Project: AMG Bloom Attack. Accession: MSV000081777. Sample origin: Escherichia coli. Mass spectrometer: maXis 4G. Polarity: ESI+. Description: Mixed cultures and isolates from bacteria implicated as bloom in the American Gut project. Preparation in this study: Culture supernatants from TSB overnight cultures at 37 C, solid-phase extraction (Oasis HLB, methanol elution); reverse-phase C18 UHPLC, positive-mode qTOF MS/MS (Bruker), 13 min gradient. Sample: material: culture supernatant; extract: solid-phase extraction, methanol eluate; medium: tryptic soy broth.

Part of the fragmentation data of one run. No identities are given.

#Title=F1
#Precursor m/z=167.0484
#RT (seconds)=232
Ion m/z	intensity
167.0471	100
84.9207	50
120.0291	37
139.0633	15
125.0181	15
125.9343	14
161.9392	13
141.0380	12
152.9915	11
127.0376	10
149.0443	10
120.0105	10
122.9879	10
97.0287	9
81.9091	9
121.0313	8
140.0719	8
113.0628	7
134.0290	7
156.9252	7
143.9340	6
152.0318	6

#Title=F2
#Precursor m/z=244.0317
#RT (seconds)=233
Ion m/z	intensity
244.0339	100
120.0312	74
198.0470	18
156.0143	18
98.0141	17
154.0084	16
144.0213	15
170.0371	12
143.0126	12
227.9938	11
88.9849	9
166.9635	9
182.8854	9
210.0009	9
103.0113	8
157.9377	8
91.0131	7
127.9975	7
197.0148	7
183.9992	7
81.0379	7
156.9727	6
181.0232	6
201.0497	6
231.9589	6
113.0101	6
146.0261	6
172.9541	6
228.0279	6
142.0012	6
159.0421	5
165.9881	5
183.0261	5
181.0047	5
130.0510	5
153.0006	4

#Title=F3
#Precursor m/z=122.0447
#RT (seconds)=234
Ion m/z	intensity
105.0266	100
120.0343	15
79.0218	11
93.9465	10
106.0256	9
104.9879	7
106.0038	7

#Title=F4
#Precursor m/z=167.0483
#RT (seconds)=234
Ion m/z	intensity
167.0479	100
84.9237	41
137.0491	22
139.0631	22
103.0088	17
120.0320	17
141.0491	15
122.0348	12
143.9347	11
163.0025	11
106.0173	10
108.0070	9
109.0527	9
162.9482	9
120.9296	8
124.0429	7
102.9279	7
142.9430	7
126.0103	6
143.9682	4

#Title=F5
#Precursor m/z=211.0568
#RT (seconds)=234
Ion m/z	intensity
211.0562	100
86.0596	12
98.0170	6
183.0705	3
154.0096	3
138.0705	2
87.0610	2
155.0884	2
114.0447	1
111.9803	1
155.0106	1
167.0473	1
172.0388	1
184.9444	1
191.0090	1
185.0713	1
187.9487	1
189.8832	1
112.0484	1
104.0210	1
179.0803	1
184.0316	1
84.0441	1
168.0657	1

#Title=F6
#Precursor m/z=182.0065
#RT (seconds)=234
Ion m/z	intensity
182.0061	100
153.0371	21
164.0033	18
156.0685	17
155.0477	16
104.9908	15
155.9948	14
154.0721	14
81.0176	13
97.9482	11
165.0354	11
168.0181	11
121.0251	11
140.8892	10
110.9941	10
126.9694	9
168.9831	9
112.9874	9
142.8809	9
93.9907	8
148.9952	8
153.0887	8
121.0504	8
147.0331	8
138.0188	7
86.0467	7
98.9352	7
122.9602	7
140.0142	7
164.0262	7
100.9009	6
137.0145	6
141.8972	6
124.0427	5
138.0019	5

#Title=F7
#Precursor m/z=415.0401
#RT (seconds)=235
Ion m/z	intensity
119.0355	100
135.0228	16
120.0381	11
107.0404	5
129.0007	3
117.0204	2
133.0072	2

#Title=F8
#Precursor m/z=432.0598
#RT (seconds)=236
Ion m/z	intensity
119.0360	100
135.0239	32
415.0433	11
107.0403	8
281.0222	8
120.0392	6
147.0033	4
84.9920	4
299.9878	3
129.0040	3
416.0452	3
91.0152	3
136.0280	2
241.9761	2
232.9756	2

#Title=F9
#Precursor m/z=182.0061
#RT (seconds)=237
Ion m/z	intensity
182.0073	100
153.0793	26
137.9980	15
104.9886	13
125.9923	11
146.9890	11
132.0136	10
153.0387	10
165.0346	10
100.8993	9
118.0153	9
152.0340	9
164.0049	9
122.0236	9
135.0327	9
138.0162	9
156.0083	8
118.9660	7
125.0451	7
120.0259	7
113.0098	6
140.0134	6
155.0564	6
109.0312	5
167.0443	4

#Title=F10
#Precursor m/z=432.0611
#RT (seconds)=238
Ion m/z	intensity
119.0355	100
135.0248	53
415.0410	17
281.0218	11
129.0033	8
107.0396	8
120.0402	8
147.0004	6
110.9958	5
136.0276	5
86.0622	4
233.0320	4
371.0597	4
273.0168	4
355.7612	4
214.0674	4
228.9702	4
213.0598	3
263.0667	3
84.0427	3
169.0327	3
130.0299	3
190.9964	3
254.0171	3
387.0541	3
174.9770	3
377.4094	3
409.6992	3
155.0018	3
184.9942	3
202.0790	3
277.0417	3
193.9915	2
312.9976	2
396.8626	2
87.0083	2

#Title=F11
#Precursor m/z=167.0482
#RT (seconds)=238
Ion m/z	intensity
167.0486	100
120.0314	37
84.9243	31
139.0649	18
95.0102	11
137.0492	10
161.0011	10
140.0673	9
141.0469	9
98.0132	8
124.0285	8
138.0524	8
139.0271	8
162.0059	8
120.9314	7
137.9596	5

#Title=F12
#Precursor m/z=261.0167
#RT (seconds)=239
Ion m/z	intensity
261.0171	100
136.0172	35
146.9867	25
107.0032	17
198.0650	15
219.0250	15
135.9961	15
99.0344	14
216.9847	14
184.0001	13
243.1159	13
244.1004	13
113.0285	12
188.9860	12
119.0004	12
174.0240	12
170.0443	11
227.1091	11
116.0224	11
155.0159	11
235.0303	11
255.9362	10
173.9832	10
219.0465	10
154.0166	9
196.9297	8
218.9599	8
140.8216	8
136.1080	6
111.0050	5

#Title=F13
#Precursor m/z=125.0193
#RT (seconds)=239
Ion m/z	intensity
125.0197	100
80.0161	6
111.9944	6
106.0202	5

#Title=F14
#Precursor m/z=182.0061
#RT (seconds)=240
Ion m/z	intensity
182.0065	100
153.0739	43
164.0009	27
168.9899	16
138.0176	14
98.9420	14
159.9035	12
109.0300	12
154.9826	10
140.0106	9
155.0549	9
164.9505	9
122.0296	8
159.9904	8
110.0252	8
123.0421	8
94.0270	8
114.0481	8
169.9996	8
137.0345	7
138.0698	7
153.0471	7
126.8798	7
156.0692	7
139.0218	6
104.9865	6
155.0905	6
161.0135	6
84.0436	6
101.9080	6
137.0515	6
153.9867	5
81.0320	5
134.0262	5
121.9243	5
166.0333	5

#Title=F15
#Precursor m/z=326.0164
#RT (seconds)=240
Ion m/z	intensity
326.0172	100
280.0310	96
166.9917	66
184.9967	48
139.9906	31
281.0320	17
212.9791	15
244.0344	13
185.0864	9
165.9866	9
282.0381	6
86.0612	5
213.9812	4
280.9324	4
156.0142	4
194.9720	3
308.9734	3
167.9990	3
185.9958	3
261.0536	3
267.0809	3
99.0092	3
303.0523	3
88.9182	3
143.9366	3
117.0319	3
239.8354	3
284.9902	3
162.0648	2
263.0490	2
265.0716	2
324.0263	2
158.9867	2
207.0370	2
227.0162	2
283.0419	2

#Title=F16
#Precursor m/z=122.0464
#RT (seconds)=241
Ion m/z	intensity
105.0252	100
122.0457	18
81.0342	7

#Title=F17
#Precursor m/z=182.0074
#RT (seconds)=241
Ion m/z	intensity
182.0066	100
153.0741	31
165.0370	17
156.0743	14
107.0150	10
138.0206	10
113.0268	10
137.9151	9
97.0376	9
112.9889	9
125.0222	9
137.9983	9
98.0662	8
104.9863	8
130.0048	8
155.0567	8
131.9184	8
136.0435	8
106.8983	7
116.0255	7
127.0661	7
141.9016	6
124.0390	6
140.8900	6
154.9789	6
157.0327	5
158.9048	5
136.9971	4
152.0301	4
153.0361	3
163.0199	3

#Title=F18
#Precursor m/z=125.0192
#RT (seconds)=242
Ion m/z	intensity
125.0174	100
84.9251	15
101.9467	14
107.9997	9
91.9758	8
84.9377	6
95.0095	5

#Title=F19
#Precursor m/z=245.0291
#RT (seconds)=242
Ion m/z	intensity
245.0296	100
120.0313	78
119.0328	20
98.0193	14
130.9931	13
121.0315	12
155.9737	12
217.0515	9
178.0495	8
212.9967	8
118.0448	7
147.0033	7
224.0328	7
167.9332	7
212.8822	7
226.0863	6
147.0418	6
202.9685	6
154.0167	5
229.1025	5
125.0172	5
169.0606	5
204.8760	5
218.0527	5
182.8299	5
221.9902	5
226.9948	5
84.0459	5
235.9953	5
200.9076	4
184.0025	4
216.8954	4
133.0069	4
226.0233	4
233.0077	4
181.0217	4

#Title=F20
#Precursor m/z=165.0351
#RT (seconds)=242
Ion m/z	intensity
165.0368	100
120.0315	46
122.0339	26
123.0411	26
84.9200	20
139.0716	20
147.0328	16
102.9248	13
151.0587	11
143.9371	10
125.9288	10
107.0090	9
125.0305	8
149.0486	8
105.0290	7
135.0354	7
116.9044	6

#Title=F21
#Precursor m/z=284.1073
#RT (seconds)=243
Ion m/z	intensity
132.0475	100
86.0604	68
135.0620	18
133.0517	5
238.1213	4
284.1100	3
108.0460	3
87.0630	3
93.0312	3
107.0930	2

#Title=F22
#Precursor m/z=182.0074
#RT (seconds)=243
Ion m/z	intensity
182.0067	100
153.0757	41
155.0533	26
138.0083	24
164.0025	19
156.0708	15
163.0218	15
110.0264	13
150.9870	11
165.0066	10
135.0333	9
159.9035	9
159.0225	8
125.0268	8
145.0094	7
148.9901	7
85.0412	6
166.9637	6
141.0152	5
169.9744	4

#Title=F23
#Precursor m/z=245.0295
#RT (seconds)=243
Ion m/z	intensity
245.0292	100
120.0326	41
98.0197	40
121.0423	31
174.9918	16
166.9589	15
103.0132	14
124.0383	12
199.0481	12
217.0441	12
221.9684	12
233.9414	11
91.0175	11
235.9926	11
97.0379	10
176.9389	10
217.0065	10
189.9608	9
153.9833	9
155.0093	9
162.9346	9
220.8219	9
153.0012	7
226.1207	6

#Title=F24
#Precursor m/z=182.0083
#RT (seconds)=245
Ion m/z	intensity
182.0076	100
155.0573	39
153.0748	39
140.0123	17
127.0712	15
165.0330	13
92.9805	9
154.0728	9
133.0193	8
137.0187	8
162.9962	8
156.0767	7
168.9983	7
164.0027	7
115.0082	6
132.0121	6
140.0351	6
146.9959	6
138.0210	6
112.0297	5
140.0845	5
168.9093	5
165.0087	5
95.0087	5
128.9312	5
137.9987	5
163.0219	5
147.0317	4
163.0601	4
159.9021	4

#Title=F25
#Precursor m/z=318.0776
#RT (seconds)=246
Ion m/z	intensity
120.0314	100
166.0189	92
135.0597	11
167.0235	9
121.0340	7
148.9988	5
93.0307	4
103.0130	4
153.0654	3
122.0525	2
119.0782	2
285.9951	2
105.0025	2

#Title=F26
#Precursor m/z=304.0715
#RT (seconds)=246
Ion m/z	intensity
149.9968	100
104.0103	34
95.0455	26
256.0836	22
155.0662	14
243.9875	13
132.9746	11
212.0793	11
301.9886	11
116.9384	10
166.0207	10
220.0195	9
232.0053	9
263.0107	9
155.0874	9
164.9944	9
86.9902	8
282.9511	8
259.0382	7
102.0114	7
161.0000	7
257.0857	7
204.9696	6
275.0352	6
302.1504	6
104.9941	6
185.8930	5
244.9413	5
141.0701	4

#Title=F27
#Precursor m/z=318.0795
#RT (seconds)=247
Ion m/z	intensity
166.0191	100
120.0317	88
167.0235	11
135.0621	9
121.0355	7
272.0884	4
149.0013	4
130.9973	3
103.0107	3
153.0654	2
93.0325	2
83.0518	2

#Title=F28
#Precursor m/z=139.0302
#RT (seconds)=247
Ion m/z	intensity
139.0290	100
121.0278	43
109.0350	11
93.0072	4
83.0224	3
111.9928	3
96.0267	3
108.0241	2
110.0346	2
122.0297	2
92.0171	2
121.0806	2

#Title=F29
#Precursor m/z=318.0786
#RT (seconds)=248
Ion m/z	intensity
120.0315	100
166.0199	87
130.9985	11
121.0351	11
84.0504	6
197.0498	5
207.0571	5
289.9854	5
155.0401	4
167.0177	4
234.0019	4
274.0448	4
93.0367	4
193.9058	4
261.8439	4
243.0024	4
116.0263	4
194.9150	4
212.0660	4
110.0259	3
173.0164	3
174.9288	3
168.0303	3
201.0238	3
81.0354	3
175.9502	3
288.9999	3
135.0343	3
272.0941	3
280.0290	3
147.8397	3
148.9440	3
270.9717	3
175.9979	2

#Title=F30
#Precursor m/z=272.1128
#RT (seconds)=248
Ion m/z	intensity
118.0390	100
248.0260	16
138.9755	15
226.1242	10
211.0630	9
157.9953	8
158.9550	8
255.0802	7
250.0014	7
146.9383	6
149.9963	6
206.0367	6
81.0225	6
137.0787	6
257.0328	6
85.0634	5
118.0152	5
155.0821	5
137.0518	5
119.0404	5
208.8735	4
173.9742	4
228.9660	4
128.0034	3

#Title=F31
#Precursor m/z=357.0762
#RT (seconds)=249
Ion m/z	intensity
212.0571	100
357.0719	97
144.0234	35
143.0164	22
311.0858	21
170.0309	16
213.0609	11
162.9365	9
115.0091	9
117.0250	8
133.0467	7
156.0177	7
346.0493	7
233.0205	7
349.9738	7
182.0102	7
183.0545	7
132.0520	6
188.9689	6
213.9306	6
118.0266	6
192.9555	6
283.0139	6
81.0342	5
98.0216	5
236.0075	5
336.9915	5
103.0111	5
316.0422	5
105.0271	5
219.0071	5
281.9996	5
120.0339	5
153.0084	5
104.0062	4
171.0826	4

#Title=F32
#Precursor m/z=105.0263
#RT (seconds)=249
Ion m/z	intensity
105.0284	100
80.9985	10
90.9715	10

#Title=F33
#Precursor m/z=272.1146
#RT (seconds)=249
Ion m/z	intensity
118.0385	100
257.0339	18
211.0560	15
226.1309	14
242.9672	12
149.9927	11
166.0377	11
137.0728	11
139.0770	9
95.0444	9
211.1072	8
108.0075	8
155.0824	8
184.9982	8
233.0504	8
164.0025	8
150.9966	7
133.0069	7
120.0371	7
171.0193	7
156.0063	6
198.0795	6
258.0486	6
268.7848	6
155.0708	6
156.9207	6
198.9513	6
154.9510	6
212.0004	6
128.9335	5
157.9540	5
225.0575	5
149.8526	4

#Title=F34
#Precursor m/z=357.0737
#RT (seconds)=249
Ion m/z	intensity
156.0165	100
212.0565	91
144.0247	38
213.0610	22
161.0668	21
81.0357	20
133.0123	19
164.9221	18
207.0618	18
354.9926	16
243.9125	15
141.9649	15
314.9686	14
303.0408	14
118.0250	13
138.0573	13
252.0553	13
329.9460	13
170.0308	13
74.8992	12
116.0229	12
195.0388	12
197.0555	12
243.0181	12
177.0602	11
235.9622	11
244.9962	11
154.0039	11
182.9916	11
145.0250	10
337.0872	10
167.0061	10
217.0262	9
253.9499	9
258.0454	9
311.0912	9

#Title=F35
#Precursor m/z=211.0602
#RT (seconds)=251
Ion m/z	intensity
211.0600	100
86.0623	12
98.0198	8
183.0758	8
154.0130	6
138.0720	3
87.0604	2
155.0895	2
155.0186	2
168.0761	1
193.9954	1
200.0231	1
95.0354	1
166.0529	1
122.0345	1
125.0241	1
148.9535	1
171.0401	1
114.0467	1
130.9500	1
184.0831	1
132.9826	1
187.0043	1
166.9623	1
114.0081	1
140.0798	1
139.9805	1
183.0386	1
193.0951	1
99.0164	1
107.9985	1
153.0010	1
169.0276	1
187.8606	1
196.0109	1

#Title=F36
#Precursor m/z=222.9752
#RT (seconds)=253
Ion m/z	intensity
208.9269	100
206.9559	73
214.8979	61
120.0311	56
121.0331	45
192.9276	44
156.9171	39
148.9693	36
156.0068	36
190.9252	32
123.0294	29
125.0191	29
178.8954	29
146.9366	25
164.0275	25
198.8762	22
168.9661	14

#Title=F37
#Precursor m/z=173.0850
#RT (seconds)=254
Ion m/z	intensity
173.0858	100
89.0248	27
103.0332	23
117.0443	13
83.0516	9
87.0086	6
81.0341	4
101.0182	4
85.0690	4
95.0457	3
149.8807	3
111.0428	3
121.0374	3
83.0162	3
91.0292	2
135.0651	2
160.0038	2
85.0423	2
90.0234	2
152.0069	2
115.9579	2
75.0108	2
84.0182	2
97.0228	2
86.0660	2
118.0475	2
86.0546	2
131.0545	2
135.0468	2
143.9189	2
86.0336	1
161.0064	1
104.0345	1
136.0651	1
96.0480	1
151.9187	1

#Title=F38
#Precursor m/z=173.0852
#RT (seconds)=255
Ion m/z	intensity
173.0832	100
103.0328	52
89.0242	37
85.0671	15
117.0434	9
75.0152	8
153.0656	7
83.0531	7
125.0456	5
166.9588	5
95.0481	4
101.0180	4
81.0375	4
119.9917	4
111.0322	4
82.0385	3
135.0521	3
139.0071	3
104.0406	3
87.0118	3
112.0413	3
121.0349	3
150.9570	3
107.0304	2
115.0308	2
149.0578	2
121.9743	2
155.9560	2
85.0318	2
99.0377	2
153.9583	2
149.9556	2
104.0146	2
149.8832	2
155.9084	1
155.0732	1

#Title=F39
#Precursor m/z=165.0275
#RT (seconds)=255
Ion m/z	intensity
122.0345	100
120.0290	70
84.9271	67
136.8964	52
139.0614	49
125.0210	46
139.0301	46
136.0549	39
125.0429	38
123.0611	34
111.0483	31
120.0483	31
145.9822	21
110.0154	20

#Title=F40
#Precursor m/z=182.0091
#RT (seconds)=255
Ion m/z	intensity
182.0101	100
155.0569	22
153.0816	17
104.9925	17
164.0026	11
95.0102	10
127.0803	10
140.9008	9
138.0108	8
151.0233	7
154.0789	7
179.0488	7
105.0277	7
123.0251	6
138.0037	6
165.0376	6
155.0060	6
106.0252	6
97.0387	5
140.0109	5
142.0679	5
135.0292	5
156.0053	5
161.0289	4
